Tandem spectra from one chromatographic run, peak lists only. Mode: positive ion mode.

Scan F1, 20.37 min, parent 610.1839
mz,intensity
147.0657,37
149.0450,155
221.0845,308
225.0433,21
239.0952,107
266.9991,94
281.0513,197
285.0099,219
299.0619,150
326.9659,28
344.9767,34
355.0702,999
400.9846,154
415.0371,108
418.9950,42
489.0555,29

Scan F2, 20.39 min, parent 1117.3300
mz,intensity
639.2003,81
713.6764,96
753.0919,214
806.5446,137
865.6044,140
932.1346,95
968.5215,299
979.8384,136
985.5082,191
1027.8162,110
1032.2836,378
1036.3704,184
1057.6587,89
1059.5813,254
1074.8163,171
1075.9381,268
1080.9131,171
1081.9250,132
1092.1078,187
1098.5472,141
1099.7080,999
1101.2000,159

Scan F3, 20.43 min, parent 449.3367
mz,intensity
151.0241,625
221.1353,495
221.1456,510
288.7908,554
303.2153,583
328.8350,999

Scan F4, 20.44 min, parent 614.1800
mz,intensity
223.0470,35
282.1471,25
283.0813,58
284.2181,55
284.9984,38
354.9893,174
356.0633,307
357.0186,999
358.0310,447
359.0114,728
371.2127,52
373.0873,72
375.2466,41
415.2505,79
493.0665,38
529.1132,66
579.4210,46
581.1881,66
584.3561,25
595.8113,77
596.6099,156
597.4094,384

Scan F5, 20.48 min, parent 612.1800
mz,intensity
149.0449,233
221.0845,330
222.0849,96
223.0811,141
239.0951,122
266.9997,94
268.9953,55
281.0510,182
282.0518,81
283.0485,139
285.0095,214
286.0101,84
287.0074,155
299.0625,117
300.0627,56
301.0590,99
355.0705,589
356.0708,394
357.0679,999
400.9825,54
402.9832,177
417.0352,107

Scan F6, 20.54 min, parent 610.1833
mz,intensity
147.0658,37
149.0451,150
221.0847,316
225.0437,23
239.0954,95
266.9993,104
281.0516,190
285.0100,222
299.0621,155
326.9662,27
344.9767,33
355.0705,999
400.9850,140
415.0374,109
418.9951,49
489.0561,26

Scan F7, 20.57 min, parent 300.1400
mz,intensity
76.0249,27
83.1198,90
107.9442,48
149.0674,130
168.0197,253
186.1058,162
213.2104,49
222.2214,178
225.1926,175
237.1558,133
240.2177,70
240.9697,203
245.1061,111
255.0757,118
255.9343,146
257.0050,143
263.0996,181
273.8577,82
283.3376,999

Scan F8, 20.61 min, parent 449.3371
mz,intensity
97.1307,66
109.0889,66
209.1082,70
239.2539,48
250.9935,57
285.0362,49
288.9503,56
365.0835,59
367.0154,49
386.0570,80
387.1896,59
388.6512,71
389.4277,191
390.1486,84
391.2164,239
405.4051,60
408.3149,55
413.1232,140
414.0588,48
431.2244,999
432.3281,103
439.7811,105

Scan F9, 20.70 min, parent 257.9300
mz,intensity
84.0977,61
100.1322,99
104.1357,66
121.1375,71
139.0024,90
146.0872,67
181.1753,63
183.1326,85
185.1656,69
186.1639,157
188.9433,60
193.9129,137
198.1051,191
199.1689,247
202.2435,225
215.1991,199
216.2590,83
216.9383,61
223.2784,142
230.1986,146
240.2096,272
241.2127,999

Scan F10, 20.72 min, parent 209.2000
mz,intensity
100.0638,21
139.0330,56
148.9099,999
153.1249,32
166.8814,598
182.1569,125
189.7950,30
190.9544,922

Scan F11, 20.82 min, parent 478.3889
mz,intensity
293.1268,88
341.8528,109
343.0930,88
348.3210,103
349.1738,97
356.9570,132
379.1303,76
391.2597,142
392.8959,280
394.0331,117
405.0565,82
414.8067,220
418.1564,388
419.2292,204
420.2221,258
432.1254,89
435.6671,79
436.8027,160
442.2164,129
443.2978,193
460.1624,999
461.2472,679

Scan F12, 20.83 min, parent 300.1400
mz,intensity
112.0173,60
159.0852,64
167.9512,550
169.1929,60
188.0798,53
199.2039,192
200.0528,312
212.0967,68
214.1497,56
215.1478,46
241.0321,77
245.1858,67
247.2361,59
254.2093,299
259.1541,41
264.2870,125
267.9895,59
270.2301,29
271.0033,100
272.2238,30
282.1880,999
283.1913,705

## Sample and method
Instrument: LTQ Velos ETD
Study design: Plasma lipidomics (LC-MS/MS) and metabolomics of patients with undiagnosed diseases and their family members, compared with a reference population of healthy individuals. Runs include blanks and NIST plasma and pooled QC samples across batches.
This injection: method: LC-MS/MS lipidomics, positive mode; run type: blank
Dataset: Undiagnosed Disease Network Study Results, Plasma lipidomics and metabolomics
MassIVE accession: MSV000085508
